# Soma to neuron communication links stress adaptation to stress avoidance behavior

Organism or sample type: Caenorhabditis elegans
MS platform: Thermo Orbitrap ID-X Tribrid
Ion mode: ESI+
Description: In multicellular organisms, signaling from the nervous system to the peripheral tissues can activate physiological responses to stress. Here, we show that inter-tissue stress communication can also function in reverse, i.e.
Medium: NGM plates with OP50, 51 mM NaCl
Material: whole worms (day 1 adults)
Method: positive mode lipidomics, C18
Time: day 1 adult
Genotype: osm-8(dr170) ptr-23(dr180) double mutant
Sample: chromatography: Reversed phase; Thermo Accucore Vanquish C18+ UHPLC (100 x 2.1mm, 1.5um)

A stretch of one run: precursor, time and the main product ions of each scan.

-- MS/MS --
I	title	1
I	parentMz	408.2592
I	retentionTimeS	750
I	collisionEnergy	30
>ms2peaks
82.3195|88%
94.0179|100%
129.5623|88%
309.0716|92%

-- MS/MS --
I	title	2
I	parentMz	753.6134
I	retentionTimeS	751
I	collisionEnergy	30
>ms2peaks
81.0699|3%
91.0540|3%
95.0854|6%
109.1010|4%
184.0732|100%
203.1799|3%
327.2893|19%
330.2804|4%
353.3043|3%
613.5186|52%

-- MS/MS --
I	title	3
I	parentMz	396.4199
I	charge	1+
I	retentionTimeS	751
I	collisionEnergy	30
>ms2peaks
77.0358|3%
83.7408|3%
95.5939|3%
206.5634|3%
239.5264|3%
261.0784|3%
396.4195|100%

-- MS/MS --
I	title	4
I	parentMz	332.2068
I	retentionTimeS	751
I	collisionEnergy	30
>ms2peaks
58.0345|52%
75.3995|51%
169.0867|100%

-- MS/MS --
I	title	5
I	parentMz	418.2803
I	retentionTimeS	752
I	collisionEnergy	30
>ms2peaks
55.9304|92%
66.5577|92%
87.2179|89%
99.3392|94%
157.6707|85%
203.2782|94%
223.7012|100%

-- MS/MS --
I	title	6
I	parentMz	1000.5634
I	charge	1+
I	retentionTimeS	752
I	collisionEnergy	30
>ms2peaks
119.0854|100%
129.0537|9%
133.0657|15%
405.1393|12%
427.2510|16%
471.2167|12%
475.1456|9%
487.2213|13%

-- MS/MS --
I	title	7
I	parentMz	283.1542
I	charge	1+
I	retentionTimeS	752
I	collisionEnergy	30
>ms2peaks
52.9934|100%
60.3362|91%
60.4753|96%
61.2579|81%
85.3820|88%
89.5440|98%
104.9811|88%
115.3642|98%
273.0211|89%

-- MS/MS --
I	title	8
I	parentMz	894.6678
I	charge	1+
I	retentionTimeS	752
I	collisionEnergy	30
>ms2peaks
184.0732|100%
260.7561|10%
283.1210|12%
335.0405|11%

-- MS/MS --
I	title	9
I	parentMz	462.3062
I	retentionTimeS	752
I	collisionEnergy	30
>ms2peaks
52.6003|73%
67.5316|71%
88.1122|100%
95.4285|75%
367.1642|66%
417.3287|73%

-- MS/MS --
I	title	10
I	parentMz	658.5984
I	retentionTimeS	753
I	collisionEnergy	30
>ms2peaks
89.0597|100%
123.1308|36%
133.0859|85%
153.3551|34%

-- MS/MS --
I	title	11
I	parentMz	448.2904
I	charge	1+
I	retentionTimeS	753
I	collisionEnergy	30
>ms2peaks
72.9558|40%
88.1119|100%
113.0598|38%
169.1039|32%

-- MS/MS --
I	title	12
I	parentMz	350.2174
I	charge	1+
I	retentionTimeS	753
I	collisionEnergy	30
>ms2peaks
54.1566|93%
66.6921|100%
74.3095|91%
77.4301|96%
95.9992|99%
130.5228|97%

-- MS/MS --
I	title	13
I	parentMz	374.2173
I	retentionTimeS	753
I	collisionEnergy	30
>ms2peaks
83.2127|55%
88.1120|100%
88.7622|62%
201.4537|56%
240.3945|62%

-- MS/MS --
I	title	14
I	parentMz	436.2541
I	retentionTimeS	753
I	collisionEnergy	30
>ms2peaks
149.0236|100%
159.0320|24%
167.0352|29%
186.0248|27%

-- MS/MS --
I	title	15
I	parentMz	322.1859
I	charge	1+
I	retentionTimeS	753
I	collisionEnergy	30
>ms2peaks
52.4532|90%
73.6974|79%
76.3429|92%
78.2217|100%
182.2666|72%
218.6832|96%
261.5504|89%
307.3431|85%

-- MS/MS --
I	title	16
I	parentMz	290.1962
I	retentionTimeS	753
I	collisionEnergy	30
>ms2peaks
76.6648|33%
169.0863|100%
259.6782|32%

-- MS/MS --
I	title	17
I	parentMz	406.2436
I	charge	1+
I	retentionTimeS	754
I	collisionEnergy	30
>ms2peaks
58.3189|86%
70.8883|85%
139.8549|89%
159.6054|100%
209.9134|92%
377.5833|91%

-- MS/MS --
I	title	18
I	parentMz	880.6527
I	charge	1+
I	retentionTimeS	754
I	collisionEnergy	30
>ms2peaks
120.9063|9%
178.1313|10%
184.0729|100%
572.3292|11%

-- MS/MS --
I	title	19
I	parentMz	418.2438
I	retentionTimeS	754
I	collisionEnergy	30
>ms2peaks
72.1251|65%
81.4912|77%
88.1118|100%
128.9813|75%
169.2950|77%

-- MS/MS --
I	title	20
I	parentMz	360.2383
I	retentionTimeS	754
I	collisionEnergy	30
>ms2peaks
55.9705|93%
145.4284|97%
193.3562|100%
203.4244|91%
253.7291|97%

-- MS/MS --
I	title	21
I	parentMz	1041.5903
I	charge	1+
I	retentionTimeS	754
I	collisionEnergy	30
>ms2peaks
109.0385|77%
115.1006|87%
124.0349|77%
129.9683|100%
503.2613|94%
702.5474|94%
738.4154|93%

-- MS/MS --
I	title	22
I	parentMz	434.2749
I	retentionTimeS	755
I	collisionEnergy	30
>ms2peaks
56.1861|95%
124.7902|92%
162.6295|89%
377.8027|100%

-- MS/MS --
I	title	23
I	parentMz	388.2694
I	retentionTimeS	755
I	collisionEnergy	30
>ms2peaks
73.4242|58%
83.0934|48%
88.1117|100%
106.1607|52%
107.8349|57%
118.2751|53%
122.3280|52%
183.5710|56%
287.4177|63%

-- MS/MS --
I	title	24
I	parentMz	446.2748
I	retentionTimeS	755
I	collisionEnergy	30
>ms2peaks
55.9742|47%
73.9752|50%
88.1122|100%
151.8834|47%
285.2827|49%
304.9069|49%
343.0754|50%

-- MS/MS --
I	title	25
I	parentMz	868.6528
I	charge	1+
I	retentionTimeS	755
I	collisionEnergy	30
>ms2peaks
102.1274|10%
184.0731|100%

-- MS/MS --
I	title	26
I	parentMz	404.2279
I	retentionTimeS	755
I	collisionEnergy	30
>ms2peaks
88.1122|100%
102.1283|56%
136.9114|55%
285.1165|58%

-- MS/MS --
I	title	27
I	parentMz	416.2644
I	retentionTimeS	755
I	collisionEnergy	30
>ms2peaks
88.1122|100%
113.0017|49%
165.8214|51%
175.0309|60%
348.9475|47%
380.4348|53%

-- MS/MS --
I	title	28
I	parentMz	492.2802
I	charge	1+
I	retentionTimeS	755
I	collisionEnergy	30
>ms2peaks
65.6195|93%
127.8397|100%
157.8415|97%

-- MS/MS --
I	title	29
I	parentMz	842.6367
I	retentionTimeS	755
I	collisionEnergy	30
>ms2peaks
121.4372|8%
184.0733|100%
718.6882|8%

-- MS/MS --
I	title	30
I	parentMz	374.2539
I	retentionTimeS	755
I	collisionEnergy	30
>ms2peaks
59.0601|99%
88.1114|96%
127.9490|100%
207.2098|91%
213.0823|93%
347.2765|94%
